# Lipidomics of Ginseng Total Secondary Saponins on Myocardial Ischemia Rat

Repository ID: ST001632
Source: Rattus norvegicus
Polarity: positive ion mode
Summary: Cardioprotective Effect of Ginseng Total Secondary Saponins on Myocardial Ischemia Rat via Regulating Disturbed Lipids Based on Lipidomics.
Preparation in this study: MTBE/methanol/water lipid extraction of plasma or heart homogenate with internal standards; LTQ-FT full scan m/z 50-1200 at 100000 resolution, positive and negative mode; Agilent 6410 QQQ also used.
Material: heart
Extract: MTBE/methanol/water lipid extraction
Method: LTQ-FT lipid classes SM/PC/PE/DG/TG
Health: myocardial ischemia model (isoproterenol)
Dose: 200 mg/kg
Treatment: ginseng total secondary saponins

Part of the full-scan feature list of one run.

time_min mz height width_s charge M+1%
12.40 740.521 3.6e5 5 1 39
12.40 720.553 9.6e4 4 - -
12.43 716.522 4.9e5 4 1 54
12.43 766.537 4.0e5 5 1 49
12.44 796.584 6.4e5 4 1 50
12.44 746.569 1.3e5 4 - -
12.47 768.589 7.4e5 6 1 46
12.47 742.537 4.9e5 6 1 50
12.49 834.599 4.4e6 6 1 51
12.49 417.300 1.2e5 4 2 42
12.50 772.584 3.4e5 5 1 42
12.52 794.605 3.0e5 5 1 45
12.52 744.589 1.7e5 4 - -
12.55 734.568 3.5e6 4 1 44
12.55 731.605 5.8e5 4 1 42
12.58 836.616 3.2e5 6 1 56
12.61 760.584 2.4e6 7 1 44
12.62 810.599 6.8e6 6 1 51
12.62 792.553 7.2e5 9 1 49
12.64 405.300 1.9e5 5 - -
12.69 786.599 9.8e6 6 1 42
12.74 796.621 1.4e5 4 - -
12.75 836.616 2.1e5 6 - -
12.77 634.540 5.1e5 4 1 44
12.78 812.616 4.4e5 8 1 59
12.80 768.553 1.2e6 6 1 49
12.81 718.537 2.0e6 10 1 41
12.81 824.616 3.0e5 4 1 57
12.81 720.589 2.4e5 6 1 42
12.81 774.600 1.6e5 7 1 57
12.81 812.593 2.2e4 4 - -
12.84 838.631 7.3e5 5 1 62
12.84 577.518 4.7e4 10 - -
12.86 744.553 9.5e5 5 1 43
12.86 746.605 6.6e5 5 1 49
12.86 800.615 3.4e5 5 1 46
12.86 797.623 7.6e4 4 - -
12.87 794.568 1.7e5 4 1 56
12.87 782.569 9.9e4 6 - -
12.87 771.636 7.5e4 4 - -
12.90 762.600 1.3e6 4 1 44
12.92 758.567 4.6e4 7 - -
12.93 796.584 2.6e5 4 1 70
12.95 788.615 6.6e6 7 1 46
12.96 759.637 8.1e5 7 1 45
12.99 811.668 7.6e5 6 1 49
12.99 814.631 5.0e5 6 1 59
13.01 785.652 6.3e5 6 1 56
13.02 636.556 2.6e5 4 1 59
13.02 644.560 7.3e4 4 - -
13.02 824.652 6.4e4 8 - -
13.02 720.553 4.6e4 4 - -
13.04 746.569 7.0e5 6 1 42
13.04 776.615 7.3e4 4 - -
13.07 686.571 1.8e5 5 1 41
13.07 866.663 8.8e4 5 - -
13.07 840.647 8.8e4 6 - -
13.08 802.631 2.6e5 5 1 47
13.08 772.584 6.2e4 4 - -
13.10 773.652 4.1e5 6 1 47
13.10 748.621 2.6e5 5 1 50
13.10 769.555 3.7e4 7 - -
13.14 680.479 2.5e6 5 1 46
13.14 663.453 1.1e6 6 1 45
13.14 799.668 5.1e5 6 1 42
13.14 723.510 1.4e5 5 1 66
13.14 731.490 1.3e5 8 1 38
13.14 708.510 6.3e4 7 - -
13.19 688.586 1.0e5 5 1 45
13.20 662.571 2.3e6 5 1 41
13.20 667.526 2.6e5 4 1 59
13.20 610.184 1.1e5 4 1 46
13.20 645.545 9.7e4 5 1 61
13.20 683.500 8.8e4 6 - -
13.22 790.632 1.6e5 4 - -
13.23 946.719 8.8e4 5 - -
13.25 816.647 2.3e5 5 1 54
13.25 617.511 1.8e5 4 1 44
13.25 577.519 9.3e4 7 - -
13.26 612.556 1.7e6 4 1 39
13.26 633.485 9.3e4 4 - -
13.26 648.628 5.9e4 15 - -
13.29 638.571 4.2e5 6 1 41
13.31 787.668 2.2e6 6 1 48
13.31 813.683 2.2e6 9 1 50
13.31 868.680 8.4e4 3 - -
13.31 842.663 7.2e4 6 - -
13.31 809.650 5.9e4 5 - -
13.31 406.842 5.2e4 7 - -
13.32 835.666 5.6e4 7 - -
13.32 839.698 3.5e4 4 - -
13.34 594.582 1.6e5 6 1 41
13.34 664.587 4.8e4 7 - -
13.35 576.571 4.9e4 5 - -
13.37 646.613 2.9e5 5 1 47
13.37 620.597 2.1e5 5 1 45
13.37 648.592 7.2e4 4 1 53
13.37 602.587 5.3e4 5 - -
13.37 642.579 3.5e4 5 - -
13.37 836.669 2.1e4 7 - -
13.40 960.734 3.5e4 5 - -
13.41 690.602 7.7e4 5 1 39
13.41 815.702 4.4e4 5 1 62
13.41 789.685 3.2e4 6 - -
13.41 790.688 2.7e4 4 - -
13.41 680.514 1.9e4 8 - -
13.43 768.553 3.0e4 18 - -
13.44 744.551 1.6e4 14 - -
13.46 758.569 1.6e4 16 - -
13.46 792.554 1.5e4 11 - -
13.47 801.683 1.5e6 5 1 47
13.47 680.582 1.3e5 5 1 44
13.47 827.699 1.2e5 6 1 57
13.47 823.666 9.8e4 5 1 59
13.47 400.842 3.6e4 5 - -
13.49 706.598 6.8e4 4 1 43
13.49 608.598 3.8e4 5 - -
13.52 620.561 6.8e4 7 1 39
13.53 744.591 5.6e5 6 1 54
13.53 727.565 7.9e4 6 1 72
13.53 749.547 6.7e4 5 - -
13.53 765.521 3.6e4 5 1 54
13.55 634.613 1.3e5 5 1 54
13.55 656.594 2.2e4 6 - -
13.57 974.750 9.3e4 5 1 56
13.57 894.694 4.4e4 5 - -
13.57 640.586 3.8e4 5 - -
13.57 616.602 2.2e4 7 - -
13.58 814.577 3.2e4 7 - -
13.58 818.663 2.8e4 5 - -
13.60 650.644 2.9e4 5 - -
13.61 684.203 1.4e5 5 1 48
13.63 870.694 6.2e4 6 1 59
13.64 815.699 2.8e6 6 1 47
13.64 837.681 2.0e5 6 1 47
13.64 407.850 8.0e4 6 2 37
13.64 841.715 6.5e4 6 - -
13.64 853.654 2.6e4 4 - -
13.67 644.595 3.8e4 6 - -
13.67 815.524 1.2e4 4 - -
13.69 622.613 1.9e5 7 1 45
13.69 604.603 4.1e4 6 - -
13.70 648.628 3.7e5 9 1 45
13.70 630.618 8.4e4 7 1 43
13.70 812.697 2.6e4 5 1 59
13.72 844.680 1.0e5 6 1 55
13.72 670.610 7.1e4 9 1 43
13.76 682.598 6.6e4 6 1 41
13.78 708.613 6.4e4 6 1 44
13.78 650.644 3.4e4 7 1 39
13.78 809.622 2.3e4 18 - -
13.78 817.718 2.2e4 4 - -
13.78 696.536 1.5e4 11 - -
13.79 596.561 2.6e4 4 - -
13.79 818.721 1.8e4 5 - -
13.81 622.576 1.7e5 5 1 40
13.81 643.505 5.1e4 6 1 40
13.81 627.532 3.6e4 6 1 54
13.81 851.697 2.5e4 4 - -
13.82 829.715 1.5e5 7 1 54
13.84 636.628 1.7e5 7 1 40
13.84 848.631 2.8e4 7 1 53
13.89 618.618 4.0e4 7 - -
13.89 662.644 3.2e4 6 - -
13.89 658.610 3.0e4 7 - -
13.92 846.694 2.8e4 5 - -
13.92 872.710 1.9e4 6 1 79
13.96 679.511 6.5e4 17 - -
13.96 403.232 1.5e4 4 - -
13.98 702.496 1.4e4 13 - -
13.98 810.624 1.2e4 17 - -
14.02 812.574 4.1e4 7 - -
14.02 812.684 3.3e4 9 - -
14.04 817.610 2.6e5 8 1 66
14.04 650.644 2.3e5 8 1 49
14.04 814.576 8.9e4 11 1 59
14.04 701.493 6.2e4 17 - -
14.04 406.836 3.1e4 4 - -
14.04 650.628 3.1e4 6 - -
14.05 812.653 9.2e6 7 1 58
14.05 795.628 8.2e5 6 1 59
14.05 406.327 2.7e5 5 2 49
14.05 863.666 1.6e5 7 1 60
14.05 833.584 1.5e5 11 1 57
14.05 632.634 7.1e4 8 - -
14.05 813.583 3.6e4 4 - -
14.07 840.686 1.2e5 9 1 64
14.07 813.704 4.4e4 5 - -
14.07 813.684 2.7e4 7 - -
14.13 758.221 7.4e4 6 1 49
14.19 403.233 1.7e4 6 - -
14.21 786.599 1.1e4 23 - -
14.22 664.659 4.4e4 7 1 48
14.28 718.537 2.0e4 31 - -
14.28 968.770 1.6e4 11 - -
14.35 533.527 2.0e4 6 - -
14.41 790.691 2.7e4 6 1 50
14.41 918.754 1.8e4 12 - -
14.41 696.538 1.6e4 8 - -
14.43 764.675 3.5e4 6 1 54
